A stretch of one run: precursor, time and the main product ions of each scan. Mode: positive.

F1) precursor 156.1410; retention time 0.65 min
[74.936:7]
[83.937:9]
[97.033:5]
[110.076:7]
[112.979:7]
[121.035:7]
[156.143:100]

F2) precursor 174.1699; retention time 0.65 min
[85.069:8]
[86.982:2]
[89.107:3]
[114.093:4]
[131.043:3]
[131.939:2]
[137.989:3]
[146.063:3]
[148.037:2]
[149.964:4]
[149.995:3]
[150.018:17]
[151.046:3]
[156.142:100]
[157.146:18]
[158.960:3]
[162.031:4]
[174.170:20]

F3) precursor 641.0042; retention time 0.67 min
[144.071:37]
[150.089:37]
[210.134:43]
[266.923:38]
[288.846:46]
[364.721:43]
[411.975:43]
[422.177:38]
[424.897:40]
[426.973:63]
[429.520:51]
[482.665:51]
[502.003:42]
[530.419:45]
[541.000:43]
[602.044:100]
[637.975:38]
[640.997:69]

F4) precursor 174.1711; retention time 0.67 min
[85.067:2]
[114.092:4]
[150.017:4]
[150.061:2]
[156.142:100]
[157.144:16]
[174.172:21]

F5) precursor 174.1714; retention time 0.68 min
[85.069:10]
[89.114:2]
[114.096:3]
[150.016:5]
[156.141:100]
[157.145:16]
[174.172:17]

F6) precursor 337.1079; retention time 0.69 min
[83.091:9]
[102.097:11]
[124.927:9]
[167.125:8]
[167.995:10]
[221.035:8]
[228.908:7]
[251.182:9]
[275.173:8]
[277.070:8]
[292.164:7]
[292.965:8]
[293.002:8]
[300.680:10]
[306.254:11]
[318.215:9]
[335.212:20]
[337.104:100]

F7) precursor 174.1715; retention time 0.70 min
[85.071:9]
[114.095:10]
[150.017:4]
[156.142:100]
[157.145:10]
[174.171:24]

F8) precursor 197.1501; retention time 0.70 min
[85.093:7]
[95.065:80]
[96.071:5]
[112.091:100]
[113.100:6]
[121.033:9]
[127.971:4]
[129.958:4]
[141.056:6]
[150.057:8]
[151.083:4]
[166.129:6]
[174.973:5]
[176.022:6]
[178.142:14]
[181.061:10]
[193.949:6]
[197.152:30]

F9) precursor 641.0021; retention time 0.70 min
[123.057:19]
[186.077:17]
[208.966:16]
[252.902:16]
[422.879:18]
[426.857:19]
[442.062:19]
[446.052:17]
[520.866:17]
[533.022:22]
[539.759:21]
[552.271:22]
[560.176:20]
[599.391:24]
[602.025:67]
[603.057:20]
[622.020:31]
[641.000:100]

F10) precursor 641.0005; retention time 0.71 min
[139.061:53]
[233.156:52]
[370.905:38]
[371.355:45]
[404.981:38]
[411.942:52]
[425.150:38]
[426.025:42]
[437.983:45]
[457.031:42]
[459.968:59]
[521.829:61]
[530.775:44]
[602.027:89]
[610.556:39]
[620.664:38]
[637.982:73]
[641.000:100]

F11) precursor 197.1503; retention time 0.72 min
[83.051:4]
[86.103:3]
[95.065:80]
[96.072:4]
[111.051:4]
[112.091:100]
[113.093:12]
[121.030:3]
[128.068:5]
[140.033:3]
[155.083:4]
[157.997:4]
[170.058:3]
[174.973:4]
[178.137:40]
[179.145:8]
[182.964:3]
[197.149:11]

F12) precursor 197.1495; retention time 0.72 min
[85.068:7]
[95.066:55]
[100.076:4]
[112.091:100]
[114.092:6]
[115.962:8]
[121.029:4]
[122.032:4]
[157.163:5]
[158.002:5]
[173.125:5]
[176.986:5]
[178.026:4]
[178.136:28]
[179.017:4]
[179.136:8]
[185.074:5]
[197.150:74]

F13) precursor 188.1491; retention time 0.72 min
[86.102:32]
[87.104:7]
[100.082:5]
[103.126:5]
[114.093:8]
[128.112:100]
[129.041:4]
[131.120:17]
[135.947:5]
[139.055:5]
[145.074:6]
[145.094:5]
[145.136:89]
[146.141:11]
[163.943:13]
[171.089:5]
[181.956:5]
[188.147:16]

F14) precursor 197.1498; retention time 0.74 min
[84.970:5]
[85.072:8]
[85.969:5]
[95.065:100]
[96.068:11]
[112.091:84]
[112.843:6]
[113.092:11]
[121.034:5]
[125.063:5]
[156.976:4]
[164.014:5]
[174.979:6]
[178.097:4]
[178.137:24]
[179.026:6]
[179.113:6]
[197.149:29]

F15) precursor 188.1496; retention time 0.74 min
[86.101:37]
[90.954:3]
[114.098:9]
[128.111:59]
[131.103:3]
[131.116:4]
[136.956:3]
[137.019:2]
[142.069:2]
[145.137:100]
[146.137:2]
[160.926:2]
[163.941:2]
[169.135:2]
[177.056:3]
[181.957:5]
[182.952:2]
[188.150:20]

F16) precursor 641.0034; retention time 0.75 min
[138.058:13]
[162.082:15]
[186.085:14]
[276.110:17]
[308.840:13]
[313.984:14]
[366.957:15]
[421.359:14]
[427.204:14]
[431.359:14]
[543.863:13]
[552.288:14]
[561.346:13]
[577.471:17]
[592.011:15]
[599.948:14]
[602.023:41]
[641.008:100]

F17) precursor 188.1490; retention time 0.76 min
[86.101:35]
[103.126:3]
[114.095:12]
[128.085:4]
[128.112:36]
[128.160:4]
[129.117:7]
[131.123:5]
[145.052:4]
[145.136:100]
[145.939:4]
[146.138:8]
[146.965:4]
[163.945:3]
[165.985:3]
[169.137:7]
[181.949:5]
[188.150:15]

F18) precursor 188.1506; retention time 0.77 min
[86.101:35]
[99.120:3]
[114.094:3]
[128.109:57]
[128.954:4]
[129.113:2]
[131.123:8]
[134.968:2]
[145.137:100]
[146.139:7]
[157.994:3]
[163.941:3]
[169.136:8]
[170.063:3]
[170.146:6]
[178.035:2]
[181.956:2]
[188.151:15]

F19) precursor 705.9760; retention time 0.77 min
[125.982:7]
[225.011:7]
[295.209:8]
[406.855:6]
[422.063:7]
[423.047:7]
[509.429:6]
[519.073:6]
[522.518:8]
[542.988:8]
[549.944:6]
[579.430:6]
[604.974:7]
[642.364:8]
[643.944:6]
[644.009:100]
[645.016:21]
[705.977:22]

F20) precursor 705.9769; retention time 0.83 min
[123.067:6]
[204.081:7]
[302.924:9]
[322.947:6]
[332.943:6]
[352.039:6]
[352.095:6]
[475.279:8]
[478.002:6]
[559.953:7]
[581.191:7]
[595.977:7]
[602.031:26]
[622.022:14]
[641.498:6]
[644.014:100]
[645.004:12]
[677.924:6]

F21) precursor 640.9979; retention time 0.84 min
[120.982:29]
[186.078:25]
[206.977:38]
[266.931:25]
[327.997:26]
[435.504:24]
[465.115:25]
[511.452:26]
[518.006:33]
[539.013:35]
[540.215:35]
[552.262:25]
[562.137:24]
[572.082:35]
[602.028:100]
[602.349:40]
[633.302:27]
[640.996:58]

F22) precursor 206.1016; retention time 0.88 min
[116.992:5]
[117.064:5]
[118.069:8]
[119.070:4]
[132.087:4]
[143.077:6]
[144.086:15]
[146.063:47]
[149.013:3]
[159.098:19]
[160.102:5]
[162.062:4]
[170.064:8]
[180.112:5]
[181.965:3]
[188.072:100]
[189.076:18]
[195.052:4]

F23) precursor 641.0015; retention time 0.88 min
[227.048:21]
[320.967:22]
[329.009:24]
[334.956:29]
[425.099:19]
[448.788:24]
[471.175:22]
[471.403:25]
[476.974:20]
[551.197:21]
[551.985:23]
[561.977:21]
[566.331:29]
[582.017:20]
[601.885:27]
[602.019:71]
[638.977:26]
[641.009:100]

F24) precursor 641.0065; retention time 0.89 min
[138.056:26]
[237.953:38]
[250.891:44]
[260.017:29]
[271.068:39]
[277.034:27]
[288.996:34]
[401.270:31]
[416.988:34]
[480.148:42]
[501.995:40]
[517.997:32]
[539.240:27]
[556.925:40]
[594.185:49]
[602.025:100]
[622.027:42]
[624.092:34]

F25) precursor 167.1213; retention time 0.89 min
[84.939:7]
[84.965:100]
[102.946:8]
[102.973:7]
[120.988:15]
[125.990:25]
[126.061:5]
[126.978:11]
[131.070:6]
[139.127:6]
[143.971:9]
[144.001:40]
[162.011:23]
[165.062:9]

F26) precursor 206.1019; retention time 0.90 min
[117.063:5]
[118.064:6]
[130.069:5]
[142.070:3]
[143.076:7]
[144.083:8]
[146.063:31]
[147.065:3]
[159.094:12]
[170.062:3]
[188.073:100]
[189.075:20]

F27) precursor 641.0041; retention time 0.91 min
[186.069:16]
[252.927:16]
[276.099:19]
[310.999:15]
[347.341:33]
[371.985:15]
[410.046:22]
[428.969:21]
[439.179:17]
[475.994:22]
[485.948:15]
[565.513:16]
[582.018:29]
[601.587:27]
[602.019:44]
[603.038:26]
[612.113:21]
[641.009:100]

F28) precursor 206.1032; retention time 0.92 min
[117.069:2]
[118.053:2]
[118.069:13]
[130.066:3]
[133.082:2]
[142.063:2]
[143.075:2]
[144.085:15]
[146.063:37]
[147.066:4]
[159.094:14]
[163.948:2]
[170.066:3]
[188.040:3]
[188.073:100]
[189.075:9]
[190.077:3]

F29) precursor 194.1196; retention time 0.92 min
[96.995:10]
[130.067:10]
[135.045:19]
[148.027:12]
[170.972:5]
[194.121:100]

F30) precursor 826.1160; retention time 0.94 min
[146.064:9]
[188.074:23]
[203.040:20]
[205.063:12]
[206.104:11]
[244.923:7]
[287.952:9]
[331.958:10]
[393.969:7]
[492.989:9]
[514.044:8]
[542.183:7]
[553.858:8]
[622.028:100]
[623.028:20]
[645.022:9]
[667.306:7]
[747.023:7]

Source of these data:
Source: Homo sapiens
MS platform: impact
Extract: ethanol-water (9:1)
Method: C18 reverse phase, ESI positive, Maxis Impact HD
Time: day 2
Material: feces
Clinical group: healthy
Dataset: Malawi Legume Study
Tags: Stool, metabolomics
